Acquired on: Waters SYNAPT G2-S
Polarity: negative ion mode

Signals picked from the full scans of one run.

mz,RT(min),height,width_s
491.265,11.68,5.2e2,6
299.259,11.70,3.4e3,5
690.433,11.70,1.2e3,6
634.372,11.70,1.2e3,6
467.330,11.70,7.2e2,13
794.496,11.70,5.4e2,6
826.555,11.70,5.2e2,6
367.158,11.71,2.5e3,5
269.212,11.71,4.1e2,8
359.153,11.76,3.1e3,6
380.317,11.76,1.5e3,5
551.327,11.78,2.9e3,4
515.351,11.78,1.4e3,4
553.325,11.78,1.2e3,4
325.275,11.78,9.1e2,4
662.437,11.79,1.5e3,7
402.300,11.81,3.2e3,4
427.285,11.81,2.3e3,4
874.547,11.81,1.3e3,12
998.465,11.81,1.3e3,16
1000.473,11.81,4.1e2,16
340.286,11.83,2.7e3,3
293.249,11.83,1.8e3,4
542.370,11.83,8.3e2,3
491.267,11.83,7.4e2,9
875.538,11.83,4.9e2,13
946.534,11.83,4.3e2,8
431.188,11.85,3.6e3,4
577.342,11.85,3.6e3,4
277.123,11.85,1.9e3,5
399.251,11.85,1.8e3,4
579.343,11.85,1.6e3,3
373.236,11.85,1.4e3,3
604.361,11.85,7.3e2,5
168.989,11.85,4.2e2,19
455.316,11.86,2.8e3,4
594.249,11.86,4.8e2,10
535.399,11.88,2.5e3,9
428.316,11.88,1.3e3,4
999.468,11.88,9.9e2,14
635.323,11.88,6.6e2,6
313.238,11.93,3.7e3,6
1024.481,11.93,6.5e2,21
75.009,11.93,4.1e2,5
494.324,11.96,3.1e3,16
457.204,11.96,2.5e3,6
341.269,11.96,2.3e3,5
319.264,11.96,2.3e3,4
425.266,11.96,2.3e3,3
283.264,11.96,2.1e3,9
439.284,11.96,1.8e3,10
678.433,11.96,1.3e3,5
467.312,11.96,9.5e2,12
275.169,11.96,9.5e2,11
253.254,11.96,8.4e2,4
325.310,11.96,7.5e2,5
311.169,11.96,7.0e2,6
485.310,11.96,6.5e2,6
322.229,11.96,5.9e2,6
339.184,11.96,5.3e2,7
830.486,11.96,5.2e2,8
267.144,11.96,4.8e2,9
902.515,11.96,4.1e2,10
367.246,11.96,4.1e2,5
293.179,11.98,4.2e3,9
353.163,11.98,2.6e3,4
238.913,11.98,2.4e3,8
421.225,11.98,2.4e3,27
279.163,11.98,2.3e3,9
217.854,11.98,2.2e3,7
307.212,11.98,1.4e3,11
118.927,11.98,1.3e3,26
339.254,11.98,1.3e3,6
595.317,11.98,1.2e3,9
437.268,11.98,1.2e3,7
251.132,11.98,1.2e3,9
528.272,11.98,9.9e2,9
457.287,11.98,9.5e2,10
277.123,11.98,9.4e2,8
780.514,11.98,8.7e2,5
235.101,11.98,8.5e2,9
381.337,11.98,8.5e2,6
479.319,11.98,7.1e2,6
325.184,11.98,6.9e2,7
100.926,11.98,6.5e2,10
901.547,11.98,6.4e2,13
353.269,11.98,6.4e2,8
263.131,11.98,5.7e2,12
735.483,11.98,5.6e2,8
239.913,11.98,5.0e2,7
876.550,11.98,5.0e2,7
595.393,11.98,4.9e2,6
395.245,11.98,4.9e2,11
842.557,11.98,4.7e2,7
622.372,11.98,4.2e2,10
160.936,11.99,3.6e3,11
353.343,11.99,1.2e3,7
437.307,11.99,7.9e2,5
526.295,11.99,7.5e2,4
813.511,11.99,6.2e2,8
